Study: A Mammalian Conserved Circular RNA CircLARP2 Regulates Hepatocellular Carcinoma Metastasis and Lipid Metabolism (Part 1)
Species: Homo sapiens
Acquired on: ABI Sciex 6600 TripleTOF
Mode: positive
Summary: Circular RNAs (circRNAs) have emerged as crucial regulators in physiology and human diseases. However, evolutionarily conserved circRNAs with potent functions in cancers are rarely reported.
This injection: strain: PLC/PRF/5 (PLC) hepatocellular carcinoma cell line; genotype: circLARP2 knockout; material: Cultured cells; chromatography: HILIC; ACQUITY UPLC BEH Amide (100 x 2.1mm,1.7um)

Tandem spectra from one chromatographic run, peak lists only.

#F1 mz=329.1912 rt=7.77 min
197.109	100
197.095	72
151.102	35
134.072	34
136.087	27
70.064	25
84.054	15
98.987	15
151.092	15
180.085	15

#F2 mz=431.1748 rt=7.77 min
431.172	100
70.064	67
136.054	67
259.085	67
284.117	67
98.982	33
99.045	33
130.045	33
141.066	33
155.096	33

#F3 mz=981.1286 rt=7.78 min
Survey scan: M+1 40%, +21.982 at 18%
981.119	100
830.101	16
830.130	11
846.052	11
963.134	7
846.121	7
136.058	5
636.081	5
636.130	5
152.049	3

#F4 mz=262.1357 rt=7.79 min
184.966	100
86.096	58
84.078	21
97.029	12
158.951	12
130.086	10
60.084	7
71.073	7
88.037	7
202.976	7

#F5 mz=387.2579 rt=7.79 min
387.263	100
197.170	50
175.115	27
176.993	27
113.033	21
272.172	21
289.017	21
70.067	16
225.153	16
243.169	16

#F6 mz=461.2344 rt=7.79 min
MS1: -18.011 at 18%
461.234	100
218.151	71
244.092	53
129.101	35
147.111	35
333.169	35
130.051	18
130.077	18
130.091	18
147.118	18

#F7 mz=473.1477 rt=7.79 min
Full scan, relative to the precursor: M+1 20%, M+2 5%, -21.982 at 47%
473.149	100
353.101	28
243.103	16
358.112	13
226.073	8
143.034	6
312.116	6
455.116	6
123.050	5
238.086	5

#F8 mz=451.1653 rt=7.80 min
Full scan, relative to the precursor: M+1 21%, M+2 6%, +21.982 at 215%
248.082	100
126.055	97
231.063	60
84.044	41
204.087	39
214.040	28
189.047	22
87.058	18
138.053	18
200.929	18

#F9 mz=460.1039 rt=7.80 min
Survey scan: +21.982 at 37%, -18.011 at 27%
130.045	100
187.074	75
255.056	75
298.047	75
145.061	50
184.074	50
223.057	50
223.072	50
253.074	50
285.053	50

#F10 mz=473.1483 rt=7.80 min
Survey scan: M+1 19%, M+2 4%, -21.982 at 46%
473.155	100
226.068	18
358.122	16
353.098	15
243.096	15
123.052	7
270.067	7
312.118	7
455.136	7
192.069	5

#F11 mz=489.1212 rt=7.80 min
264.032	100
264.055	100
473.133	100
259.057	50
264.041	50
360.055	50
369.097	50
374.103	50
471.084	50
472.201	50

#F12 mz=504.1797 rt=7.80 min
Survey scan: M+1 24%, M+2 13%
504.174	100
289.091	49
389.151	49
389.126	24
84.084	12
358.098	12
358.127	12
371.114	12
389.170	12
486.247	12

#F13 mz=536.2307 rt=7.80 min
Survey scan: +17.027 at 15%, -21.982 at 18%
156.144	100
281.034	100
281.055	100
465.156	100
85.068	50
126.047	50
168.062	50
204.095	50
212.062	50
324.047	50

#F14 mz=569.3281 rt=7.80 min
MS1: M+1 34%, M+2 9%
569.334	100
343.231	58
325.229	11
423.219	9
70.062	7
147.111	7
227.105	7
324.150	7
197.121	4
246.173	4

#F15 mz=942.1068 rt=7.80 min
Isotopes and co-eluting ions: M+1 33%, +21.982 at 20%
330.057	100
730.245	75
789.022	75
136.063	50
330.077	50
613.054	50
693.002	50
807.052	50
595.030	25
613.026	25

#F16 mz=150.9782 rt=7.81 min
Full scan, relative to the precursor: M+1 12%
80.972	100

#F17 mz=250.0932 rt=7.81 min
97.028	100
250.096	100
186.024	75
58.992	50
69.031	50
100.020	50
101.021	50
112.022	50
136.058	50
140.022	50

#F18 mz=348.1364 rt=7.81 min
136.061	100
97.024	6
84.046	2

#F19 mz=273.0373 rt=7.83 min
97.030	100
43.019	67
70.067	67
83.046	33
85.026	33
98.980	33
110.070	33
139.031	33
141.080	33
166.989	33

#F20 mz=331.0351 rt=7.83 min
169.060	100
112.022	37
130.029	23
125.072	15
84.046	9
76.042	6
98.983	6
114.037	6
140.013	6
141.050	6

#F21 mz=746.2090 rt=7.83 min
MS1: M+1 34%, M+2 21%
86.096	100

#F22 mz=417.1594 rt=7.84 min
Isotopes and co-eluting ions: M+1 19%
70.066	100
155.084	50
245.086	50
155.070	25
284.053	25
284.107	25
302.120	25
399.144	25

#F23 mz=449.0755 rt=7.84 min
320.035	100
136.066	63
221.062	47
230.993	32
233.009	32
97.027	16
133.081	16
177.062	16
213.089	16
222.906	16

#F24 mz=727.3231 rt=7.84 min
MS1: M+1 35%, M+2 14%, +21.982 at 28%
727.331	100
426.194	21
426.225	8
302.130	4
337.159	4
398.199	4
580.260	4

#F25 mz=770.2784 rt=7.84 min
670.202	100

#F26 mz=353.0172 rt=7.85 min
84.042	100
255.027	100
255.063	100
88.038	50
102.054	50
110.075	50
120.963	50
125.066	50
130.049	50
134.039	50

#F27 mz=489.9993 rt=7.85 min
198.026	100
70.062	30
76.042	20
181.003	20
129.098	10
245.097	10
246.110	10
361.187	10
472.232	10

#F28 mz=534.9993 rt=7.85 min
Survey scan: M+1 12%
176.994	100
292.975	31
228.089	15
228.104	15
324.054	15
70.063	8
98.980	8
99.040	8
127.035	8
145.049	8

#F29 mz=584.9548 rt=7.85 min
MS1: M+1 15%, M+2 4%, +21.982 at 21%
176.996	100
292.989	50
370.987	6
274.964	5
274.975	4
97.026	2
468.952	2
468.970	2

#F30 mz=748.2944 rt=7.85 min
546.184	100
204.083	75
528.184	75
366.150	50
384.139	50
528.203	50
546.204	50
126.052	25
138.050	25
138.057	25
